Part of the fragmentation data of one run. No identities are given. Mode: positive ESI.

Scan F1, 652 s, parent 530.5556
MZ|norm. int.
226.9499|100
455.3119|52
326.8882|24
352.3529|23
417.8259|22
296.0132|20
322.9742|20
345.8454|19
456.0408|19
90.9766|18
133.9829|18
158.9703|18
216.9217|18
371.2801|18
442.8807|18
528.8378|18
496.3178|17
528.4946|17
463.1791|17
523.3507|17
527.8223|16
528.4199|16

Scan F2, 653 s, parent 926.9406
MZ|norm. int.
494.5649|100
495.5689|40
226.9532|20
496.5744|12
158.9660|10
923.9901|10
508.5796|9
509.5919|8
455.3079|8
452.1729|6
362.9268|6
430.9138|6
420.4010|5
608.7208|5
218.9225|5
719.8550|5
388.8565|5
456.8275|5
497.5884|5
522.8227|5
677.9556|5
310.0018|5

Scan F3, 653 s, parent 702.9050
MZ|norm. int.
430.9125|100
226.9533|55
158.9646|39
362.9250|33
455.3139|26
498.9045|21
294.9318|17
566.8969|16
701.3891|13
431.9148|12
496.9222|10
215.0240|10
233.1616|9
567.9061|9
671.9697|9
634.8846|9
220.8443|8
616.8564|8
465.1999|8
631.5648|7
669.4646|7
700.4078|7

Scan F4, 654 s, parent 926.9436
MZ|norm. int.
494.5671|100
495.5662|40
226.9525|14
496.5659|12
495.1093|7
508.5920|7
492.5374|7
796.7969|6
923.0012|6
446.5291|6
302.8258|6
557.7845|6
455.3214|5
311.8380|5
325.0959|5
924.7019|5
70.0584|5
472.3011|5
566.3059|5
442.3088|5
789.9968|5
817.5825|5

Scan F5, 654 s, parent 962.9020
MZ|norm. int.
455.3128|100
456.3232|44
226.9530|27
959.6887|22
960.6966|15
530.5153|14
735.5005|8
438.2407|8
840.8389|8
456.4288|8
917.7189|8
218.1228|7
424.9028|7
420.9082|7
455.3827|7
292.0858|7
363.9430|7
850.5857|7
320.8706|7
358.2172|7
922.6755|7
301.0552|7

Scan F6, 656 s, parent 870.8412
MZ|norm. int.
455.3123|100
441.2967|87
438.5031|40
442.2997|22
456.3176|20
226.9545|14
439.5052|9
362.9248|8
430.9132|6
702.8670|6
315.1586|5
443.3119|5
329.1705|5
158.9622|4
440.5102|4
498.8981|4
252.8733|4
457.3213|4
439.1491|4
566.8933|4
438.4237|4
359.1254|4

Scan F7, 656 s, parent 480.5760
MZ|norm. int.
441.2964|100
242.2850|68
442.3063|58
250.1002|43
441.3665|43
478.7675|42
149.0282|37
271.3346|37
363.0093|36
289.2150|35
443.3172|34
461.9685|34
256.3146|34
473.5646|32
228.2732|31
340.1548|31
227.2519|31
240.2715|31
345.2096|30
414.6918|29
161.1738|28
337.8389|28

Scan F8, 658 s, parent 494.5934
MZ|norm. int.
455.3138|100
456.3154|37
226.9525|13
457.3165|9
242.2829|7
492.5552|7
271.3215|5
270.3163|5
362.9196|5
471.7957|3
454.7419|3
492.3626|3
158.9680|3
491.8152|3
492.6939|3
491.6705|3
268.2991|3

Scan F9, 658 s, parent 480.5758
MZ|norm. int.
441.2942|100
442.3045|43
256.3042|24
149.0245|19
443.0449|19
343.2415|19
407.2277|19
242.9412|18
301.1931|18
477.3271|17
141.1679|17
285.3391|16
349.2707|16
301.2829|15
243.2795|14
411.1006|14
478.3234|14
433.3179|14
434.3344|13

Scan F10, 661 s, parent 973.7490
MZ|norm. int.
226.9496|100
362.9255|37
634.8824|37
702.8689|31
970.7103|25
294.9429|21
567.8947|17
913.6741|17
351.1104|17
469.3380|17
456.3216|17
914.6937|16
277.1824|16
831.5689|16
430.9149|15
838.8470|15
455.3166|15
305.0953|12
466.5493|12
868.8409|12
428.1838|12
389.1620|12

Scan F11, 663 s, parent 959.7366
MZ|norm. int.
455.3117|100
522.5945|40
523.5946|33
456.3197|19
524.6062|14
847.5464|12
362.9242|12
226.9536|12
530.5354|12
430.9091|10
242.9245|10
457.3179|10
833.4561|8
320.8679|8
713.0847|8
814.7903|7
848.5541|7
391.2895|7
624.7456|7
265.9685|7
448.3728|7
629.5853|7

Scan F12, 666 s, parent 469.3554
MZ|norm. int.
467.5367|100
466.5333|94
200.9560|19
329.1767|16
158.1965|13
467.3085|13
281.1395|12
466.3281|11
467.7867|10
226.9507|9
466.4550|9
132.9855|8
450.1414|8
466.8177|8
260.8847|8
332.8297|8
243.2770|8
330.9793|8
267.0901|8
297.7600|8
465.4497|8
422.8588|7

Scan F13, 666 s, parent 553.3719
MZ|norm. int.
497.2789|100
498.2835|43
508.5438|24
550.6233|20
441.2153|18
455.3143|14
509.5489|11
226.9472|10
499.2788|7
456.3276|6
268.2982|5
178.0880|5
455.0954|5
256.2570|5
539.4055|5
249.9340|5
368.3613|5
550.4581|5
216.9307|5
280.8859|4
347.2140|4
298.3490|4

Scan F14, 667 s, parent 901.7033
MZ|norm. int.
455.3133|100
469.3294|90
226.9528|40
470.3297|23
362.9303|23
471.3359|20
456.3162|18
467.5260|13
625.2734|13
634.8792|13
566.8911|11
520.2444|10
770.8496|10
498.9018|9
329.1774|9
771.8504|9
503.2542|8
469.2575|8
394.3356|8
480.5471|8
363.2074|8
457.2932|8

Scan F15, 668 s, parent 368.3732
MZ|norm. int.
282.3155|100
326.3377|72
283.3198|23
308.3302|14
327.3384|13
304.1530|11
303.9101|11
184.8936|10
298.3123|9
326.2444|8
186.2041|8
285.2881|8
366.3723|8
144.1414|8
257.2030|8
301.3204|8
160.9765|8
243.9407|8
310.3418|8
312.3277|8
329.2458|7
296.3215|7

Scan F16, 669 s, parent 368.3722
MZ|norm. int.
282.3139|100
326.3406|70
283.3150|20
327.3489|16
308.3324|13
252.8638|10
309.3319|7
101.0526|6
184.8872|6
140.1122|5
328.3351|5
301.2089|5
312.3672|5
99.0409|5
149.0421|5
280.3071|5
294.9278|5
269.7456|4
135.0513|4
162.1296|4
359.8482|4
213.1474|4

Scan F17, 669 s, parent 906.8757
MZ|norm. int.
226.9506|100
903.5515|20
470.3279|20
770.8489|20
456.3163|19
363.9372|18
566.8912|15
430.9108|15
362.9205|15
471.3408|14
294.9380|13
631.2462|13
469.3340|13
770.6123|12
219.0691|11
516.8087|11
634.8704|11
510.5568|11
494.5753|10
227.9595|10
165.1260|10
298.8681|10

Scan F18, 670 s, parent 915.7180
MZ|norm. int.
469.3263|100
226.9508|35
470.3284|31
430.9161|15
639.2675|15
552.2701|14
566.2526|14
547.2340|13
481.5531|12
471.3338|12
607.2494|12
494.5659|11
913.6710|10
310.9301|10
846.7717|10
897.7463|9
217.1145|9
455.3129|9
479.5451|9
307.0713|9
870.6540|9
329.1638|8

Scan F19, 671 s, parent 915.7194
MZ|norm. int.
469.3272|100
470.3309|38
226.9491|25
466.5327|14
551.2623|11
471.3693|9
471.3308|9
290.1356|8
913.6877|8
639.2633|7
481.5483|7
421.8464|7
158.9660|7
469.9625|7
467.5336|7
912.6324|7
294.9456|6
487.3398|6
580.2662|6
200.9460|6
493.8950|6
469.1991|6

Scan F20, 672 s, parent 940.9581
MZ|norm. int.
494.5670|100
226.9511|33
495.5703|25
430.9156|17
438.5062|14
498.9040|14
634.8876|13
831.5883|12
374.1671|12
496.5632|12
508.5840|11
362.9241|10
702.8429|9
455.3022|8
493.3755|7
583.3173|7
731.4643|7
702.9658|7
509.5849|7
799.4800|6
200.9560|6
509.3064|6

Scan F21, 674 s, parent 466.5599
MZ|norm. int.
464.5191|100
352.8116|53
226.9482|52
309.3336|38
320.8538|29
464.7836|29
330.1826|28
293.2025|27
215.1816|25
454.1822|25
461.1308|25
251.1023|24
343.9243|24
352.7798|24
181.0990|24
419.3253|24
460.3618|24
226.1074|23
240.2624|23
392.2470|23
464.2860|23

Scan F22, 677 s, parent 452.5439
MZ|norm. int.
244.8015|100
388.7166|94
407.3177|93
446.8458|85
449.3652|85
333.2325|78
198.0869|72
300.3215|72
413.2397|72
169.1940|69
450.3783|69
226.9477|67
436.4896|65
450.1988|46

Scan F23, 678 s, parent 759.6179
MZ|norm. int.
647.4410|100
535.3179|59
517.3167|56
648.4509|55
226.9462|40
158.9634|40
649.4617|33
757.4872|33
692.6708|26
756.5210|25
618.7069|24
402.2401|23
423.2008|23
157.8023|23
214.9903|22
405.1793|22
716.8742|22
163.0886|21
310.9155|21
319.1817|21
326.8758|21
559.9118|20

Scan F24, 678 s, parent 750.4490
MZ|norm. int.
709.3774|100
711.3777|51
710.3795|41
712.3779|22
695.3492|12
362.9222|8
746.8465|8
713.3841|8
653.3255|7
709.4702|6
153.0607|5
363.9255|5
494.5567|5
159.1151|5
226.9485|5
566.8633|5
271.0903|5
292.9550|5
333.0652|5
411.2835|5
451.2866|5
670.9590|5

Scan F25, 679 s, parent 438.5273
MZ|norm. int.
371.1613|100
284.3002|78
276.2173|66
357.8241|66
214.2513|63
185.8889|61
217.9162|61
242.9342|56
282.3193|56
301.1644|56
373.2532|56
379.2330|55
398.9789|55
436.3444|55
268.2966|54
226.9542|53
435.6678|53
286.3037|51
404.0996|51
431.7798|51
270.3216|49
310.3552|49

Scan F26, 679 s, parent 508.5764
MZ|norm. int.
469.3255|100
470.3351|76
284.2927|70
256.2628|49
257.2660|24
451.3006|19
326.3553|19
442.2226|19
312.3239|18
389.8485|18
506.5550|18
487.2734|17
466.3620|17
285.2948|16
302.2949|16
352.1879|16
226.9482|15
272.8076|15
316.8083|15
492.5464|15
506.3271|15
184.8835|14

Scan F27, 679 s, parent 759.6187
MZ|norm. int.
647.4475|100
535.3260|74
226.9509|64
648.4550|64
423.2003|45
757.0244|33
649.4407|33
757.5310|33
242.9218|32
430.9145|30
566.8909|28
156.9888|26
311.0850|25
390.3831|25
323.0522|25
442.7543|25
132.9847|24
287.0687|24
385.2643|24
123.0403|23
317.1697|23
265.9578|23

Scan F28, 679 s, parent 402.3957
MZ|norm. int.
150.0892|100
132.0782|92
368.7450|27
107.0872|26
151.0961|26
160.1113|25
323.1632|25
333.2224|25
337.1942|25
200.9407|24
268.9555|24
130.0200|23
105.0661|23
133.0891|23
400.3635|23
265.9642|22
226.9512|21
365.1232|21
400.2169|21
134.9242|19
400.2705|18
52.9664|18

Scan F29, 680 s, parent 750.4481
MZ|norm. int.
709.3798|100
711.3789|88
710.3842|56
226.9508|24
712.3693|18
713.3947|12
158.9609|10
695.3719|8
694.3488|8
181.9455|7
196.0701|7
363.8959|7
256.9633|7
478.8529|7
494.5516|6
487.6557|6
242.9212|6
319.2218|6
441.2832|6
655.3091|6
685.5519|6
283.1503|6

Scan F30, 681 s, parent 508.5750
MZ|norm. int.
469.3301|100
256.2657|63
257.2659|45
284.2931|40
506.5727|29
226.9531|29
470.3335|24
506.5374|20
316.0427|15
426.8061|14
334.8111|13
285.3011|12
409.0270|12
426.4937|12
439.1489|12
467.3291|12
506.6746|12
340.3596|12
506.3856|12
229.7742|11
369.3790|11
189.9803|11

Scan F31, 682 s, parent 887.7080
MZ|norm. int.
591.2593|100
775.5330|80
226.9527|71
608.2611|46
776.5274|45
592.2526|42
438.4978|37
609.2593|34
559.2416|32
663.3892|31
532.2252|27
494.5414|25
593.2534|23
52.9537|23
494.5738|22
362.9710|21
610.2703|21
262.0810|18
548.2299|18
173.1292|17
174.9355|17
218.9904|17

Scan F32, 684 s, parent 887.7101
MZ|norm. int.
591.2515|100
609.2654|73
775.5244|52
592.2601|33
226.9504|32
663.4019|26
664.4076|23
438.5016|22
531.2388|21
362.9159|20
776.5320|20
498.9048|19
532.2277|18
560.2444|18
869.5485|17
391.2911|17
550.2463|16
871.5460|15
503.2479|15
593.2587|15
475.2154|15
559.2192|14

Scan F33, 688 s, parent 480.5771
MZ|norm. int.
172.1168|100
183.0964|97
158.9575|90
216.9213|85
226.9441|80
475.1236|76
433.8751|73
474.2953|73
417.2112|71
228.2454|69
256.2611|69
275.2886|69
354.2715|69
298.9133|68
443.3326|64
441.2941|63
146.1000|61
138.9276|59
478.3120|56
477.3527|53

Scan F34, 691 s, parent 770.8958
MZ|norm. int.
226.9497|100
430.9105|43
498.9060|37
362.9226|27
566.8850|24
634.8693|20
158.9634|15
499.8901|12
705.4697|12
349.3174|11
551.3932|10
341.3693|9
267.1695|9
90.9821|9
227.9598|9
651.9602|9
722.5139|9
685.4938|9
166.1917|8
209.0845|8
427.8636|8
452.3408|8

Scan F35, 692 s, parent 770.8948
MZ|norm. int.
226.9516|100
430.9079|31
158.9614|28
634.8793|22
566.8882|22
498.8975|18
362.9271|14
727.4731|12
469.9237|10
283.1673|9
284.8141|8
622.7606|8
195.0001|7
378.9079|7
431.9224|7
226.8645|7
230.9265|7
713.6569|7
333.1864|6
704.8793|6
242.9313|6
661.4856|6

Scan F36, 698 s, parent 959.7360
MZ|norm. int.
226.9536|100
888.6641|49
498.8997|46
887.6602|39
847.5449|36
901.6584|32
337.0931|30
828.7914|29
955.7558|28
494.5562|27
956.6141|27
736.4299|25
848.5566|25
783.7389|25
889.6697|24
957.7603|24
259.9187|23
242.9306|22
483.0814|22
899.6379|22
450.9403|22
503.2337|21

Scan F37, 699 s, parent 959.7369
MZ|norm. int.
226.9492|100
887.6699|88
362.9225|85
957.7225|73
888.6561|46
158.9659|46
957.7462|40
760.7335|39
505.2513|39
275.0938|37
848.5901|37
504.2586|37
392.2848|35
401.9222|33
265.9675|33
420.7839|33
474.8719|33
913.2529|33
573.5446|32
849.8452|32
442.3022|31
446.8848|31

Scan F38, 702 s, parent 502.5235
MZ|norm. int.
500.5071|100
226.9515|95
499.3642|60
61.9169|55
228.9496|48
373.2266|48
220.1727|47
364.9182|47
222.0401|46
406.3796|46
433.0052|46
230.9324|44
233.1122|44
433.8007|44
500.3655|43
158.9500|41
320.8528|41
439.1980|41
301.9354|40
469.2939|40
227.9521|39
252.8770|38

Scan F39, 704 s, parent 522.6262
MZ|norm. int.
520.5778|100
480.5143|77
481.5215|72
388.8432|61
184.8868|53
226.9493|51
519.3189|43
370.2384|42
519.3753|39
475.0211|38
419.8551|37
493.3834|36
131.0688|35
258.7603|35
452.4700|35
503.4964|35
518.1740|35
514.9443|34
283.2786|34
284.2916|34
416.0142|34
519.5273|33

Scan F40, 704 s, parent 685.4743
MZ|norm. int.
226.9529|100
664.4857|60
525.3524|57
243.9319|54
545.3557|54
683.4923|54
509.5479|53
591.3712|53
645.4495|53
282.9772|52
404.9101|52
630.5844|52
147.0450|51
216.9250|51
227.9486|48
270.9479|46
348.1743|46
430.9258|46
454.3643|46
277.0856|45
307.2541|45
357.1405|45

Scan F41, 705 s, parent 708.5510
MZ|norm. int.
495.2642|100
663.4496|70
551.3269|46
439.2007|37
496.2647|30
664.4577|27
552.3310|16
607.3930|16
608.3837|10
440.2155|9
497.2609|8
665.4568|8
494.5581|8
226.9478|7
158.9597|7
383.1418|7
663.5561|7
294.9418|6
573.1298|6
439.0850|6
553.3295|6
705.4728|6

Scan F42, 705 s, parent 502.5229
MZ|norm. int.
226.9490|100
500.5108|97
461.4622|92
165.1262|71
363.1786|69
227.9550|64
417.2151|62
409.2486|61
431.3167|58
486.0527|56
184.8875|55
185.8834|55
307.1867|52
362.9237|51
500.5736|51
499.3365|47
371.1605|45
388.8517|45
500.3109|45
158.9684|44
500.3695|42
363.9268|38

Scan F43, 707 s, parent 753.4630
MZ|norm. int.
685.4308|100
686.4380|80
711.3763|53
709.3749|29
226.9494|26
712.3834|24
710.3825|21
687.4299|13
713.3777|10
695.3240|9
688.4351|8
78.9760|8
726.4246|7
243.9401|7
97.0760|6
643.2692|6
706.1573|6
158.9668|6
189.1674|6
424.2690|6
582.8376|6
690.5316|6

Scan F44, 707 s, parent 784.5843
MZ|norm. int.
122.0950|100
685.4268|29
686.4324|23
226.9501|21
118.1214|17
123.0918|15
430.9159|12
242.9223|11
124.0861|11
551.3389|11
663.4420|10
495.2724|9
123.0534|8
362.9394|7
449.2730|7
512.8124|7
438.2968|7
664.4655|7
163.0813|7
61.0771|7
200.1457|6
126.1257|6

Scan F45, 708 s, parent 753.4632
MZ|norm. int.
685.4323|100
686.4339|47
710.3747|21
711.3762|16
709.3741|16
226.9499|12
712.3823|11
687.4365|9
447.8994|6
751.5273|6
694.3559|6
693.3596|5
531.3743|5
703.4563|5
94.0640|5
686.3583|5
682.6508|4
697.6092|4
713.3752|4
466.8037|4
749.5008|4
496.5641|4

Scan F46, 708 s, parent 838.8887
MZ|norm. int.
226.9502|100
634.8726|34
702.8719|31
158.9607|28
175.1219|26
566.8812|26
362.9267|24
430.9149|21
498.9056|20
835.5564|15
567.8719|14
178.9934|12
771.8532|12
280.7735|12
567.9035|12
685.4319|12
770.8418|12
242.9274|11
173.0747|10
362.9920|10
367.2399|10
729.5274|10

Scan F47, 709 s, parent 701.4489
MZ|norm. int.
430.9113|100
226.9502|96
362.9264|51
566.8821|37
158.9631|30
498.8959|25
431.9174|20
698.9890|18
698.4811|16
685.4382|15
162.0990|11
294.9334|11
634.8694|11
637.3159|9
567.8914|9
432.9088|9
699.4625|9
445.4503|8
671.4291|8
442.2297|8
669.9594|8
151.0998|8

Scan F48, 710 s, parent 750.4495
MZ|norm. int.
685.4341|100
709.3763|67
686.4347|41
710.3847|26
711.3772|20
748.5335|9
712.3726|9
687.4328|8
153.0584|7
667.8342|7
176.1213|6
652.6714|6
616.5461|6
542.3728|6
747.5276|6
640.5305|6
685.6719|6
692.4464|6
299.2018|5
627.6257|5
480.4910|5
684.3525|5

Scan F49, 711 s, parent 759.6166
MZ|norm. int.
158.9627|100
226.9503|97
728.0126|96
647.4474|91
663.4510|66
488.8774|63
535.3188|63
648.4512|54
687.4274|50
685.4205|49
624.8378|43
727.4991|42
362.9235|39
643.5626|39
686.4456|39
495.2676|39
648.5099|37
664.4606|37
726.5540|37
540.8639|35
94.0623|33
217.0708|33

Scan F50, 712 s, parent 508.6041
MZ|norm. int.
506.5597|100
256.2599|69
371.1543|64
505.5265|52
405.1941|45
268.2976|40
466.4798|40
232.0990|38
174.9384|37
226.9551|37
439.1451|37
453.7876|37
228.2281|36
335.3524|35
228.2642|34
284.3014|34
331.2321|34
425.1078|33
243.2920|32
440.9403|31
242.9258|31
356.3323|31

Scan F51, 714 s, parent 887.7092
MZ|norm. int.
775.5328|100
226.9515|50
776.5316|48
158.9627|29
777.5462|27
609.2682|27
430.9155|25
663.4004|25
664.4073|19
519.3673|17
135.0013|15
551.2728|15
591.2683|15
335.2291|13
832.1483|13
364.3499|13
291.2636|13
380.2086|13
531.1904|13
884.6752|13
352.8887|12
645.3804|12

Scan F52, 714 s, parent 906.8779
MZ|norm. int.
226.9506|100
498.9003|27
362.9269|27
634.8802|19
566.8940|18
702.8610|18
903.5702|18
294.9444|14
430.9091|12
770.8508|11
772.8845|11
771.8889|11
906.8741|11
902.7508|10
307.0843|10
158.9640|9
855.0391|9
450.1539|9
227.9565|9
347.0099|9
735.5448|8
768.7108|8

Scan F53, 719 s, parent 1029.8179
MZ|norm. int.
969.7487|100
351.1066|94
1026.8120|89
1027.7529|75
352.1105|66
226.9539|59
970.7330|57
369.2718|54
333.0876|51
1026.7286|50
369.1202|47
967.7505|46
418.1797|44
918.6447|44
434.9334|38
971.7480|38
702.8801|37
294.9355|36
972.7699|36
362.9232|36
158.9675|35
945.7461|34

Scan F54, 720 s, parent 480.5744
MZ|norm. int.
390.2146|100
256.2629|98
242.2835|90
243.9438|90
462.3826|90
367.9930|86
179.1858|84
158.9627|82
228.2359|82
441.3029|82
139.9807|80
254.2939|80
345.1202|80
216.9158|76
306.1764|74
413.2574|74
434.8836|74
477.7611|74
478.7534|71
478.5286|63

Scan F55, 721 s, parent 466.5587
MZ|norm. int.
242.2482|100
157.1039|50
461.2156|48
464.5208|41
226.9474|39
256.2530|37
452.3722|36
329.1089|36
227.9574|35
384.2152|34
315.3443|32
360.0648|32
137.1251|31
284.8079|31
311.8480|31
96.9274|31
171.1160|31
116.9927|30
362.9445|29
214.2451|28
387.2250|28
460.4543|22

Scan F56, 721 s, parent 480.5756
MZ|norm. int.
256.2614|100
478.5519|100
463.5009|70
172.1198|66
228.2369|64
226.2089|62
362.8801|61
282.7426|59
254.2815|58
478.4362|58
256.2944|57
279.9684|57
293.1816|57
410.3420|57
109.0717|55
197.1758|55
228.1317|55
268.7669|55
226.9464|54
385.2419|51
473.8935|51
478.4900|51

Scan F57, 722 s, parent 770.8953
MZ|norm. int.
226.9516|100
498.8956|45
430.9128|34
362.9219|19
566.8909|19
158.9630|16
634.8792|15
227.9524|13
702.8665|10
431.9216|9
499.9071|9
273.1865|9
364.9417|8
727.4752|7
434.9505|7
521.1725|7
158.9127|7
768.4730|7
146.1147|7
767.6126|7
108.0825|6
109.0821|6

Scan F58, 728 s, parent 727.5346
MZ|norm. int.
685.4313|100
686.4360|62
687.4357|19
688.4382|5
685.5341|4
689.4533|3
226.9483|3
422.9056|3
652.8865|3
513.6248|3
680.6366|3
694.0936|3
704.4489|3
625.2760|2
184.8836|2
274.9718|2
519.5007|2
158.9637|2
498.9144|2
147.0904|2
277.1212|2
411.4182|2

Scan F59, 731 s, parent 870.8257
MZ|norm. int.
226.9494|100
158.9626|20
566.8776|19
868.5723|17
362.9242|17
634.8943|16
430.9113|15
702.8619|14
137.1133|12
534.4139|12
431.9122|11
582.8535|10
592.2512|10
338.0358|10
227.9636|10
294.9560|9
587.3789|9
840.5886|9
78.0872|9
264.0951|9
498.9008|9
370.2032|9

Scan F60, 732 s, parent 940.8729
MZ|norm. int.
226.9510|100
430.9133|57
362.9243|31
770.8574|27
872.8568|20
294.9423|18
433.9503|17
498.9187|17
802.7553|17
351.1733|16
838.8411|16
277.1645|15
936.6760|15
333.0958|15
910.2794|15
938.8950|14
812.3192|14
296.9247|14
524.8223|14
517.5479|13
318.9698|13
871.8019|13

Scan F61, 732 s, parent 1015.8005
MZ|norm. int.
226.9516|100
430.9078|56
944.7365|44
362.9229|40
494.5714|30
1012.7359|29
329.2523|27
702.8455|25
903.6110|24
947.0791|23
945.7292|23
1011.7473|23
1013.7097|23
279.1511|23
834.2861|22
291.1260|22
529.0565|22
1011.9846|22
147.1217|21
433.2823|21
522.9809|21
796.9562|21

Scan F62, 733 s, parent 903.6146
MZ|norm. int.
226.9501|100
362.9253|26
634.8727|23
702.8746|21
498.9064|19
770.8389|14
538.2610|13
567.8974|13
566.2592|12
838.8568|12
537.2515|12
625.2491|11
565.2438|11
242.9310|11
885.5524|11
632.8981|10
284.2732|10
800.5674|10
501.3353|10
294.9382|9
420.8757|9
227.9537|9

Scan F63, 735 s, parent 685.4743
MZ|norm. int.
226.9478|100
553.3434|68
683.6968|66
683.6361|59
207.0776|54
656.1387|47
158.9722|45
478.8565|45
548.3500|44
682.7084|44
422.8760|41
428.1845|39
667.9630|39
228.9671|38
230.9107|38
460.3932|38
288.9326|37
553.8398|37
578.4299|36
681.5077|36
379.9149|35
472.9109|35

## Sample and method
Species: Cyanobacteria
MS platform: maXis
Preparation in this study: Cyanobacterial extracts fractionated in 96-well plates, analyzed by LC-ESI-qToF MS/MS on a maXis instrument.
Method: LC-ESI-qToF MS/MS, maXis
Title: Cyanobacteria
Repository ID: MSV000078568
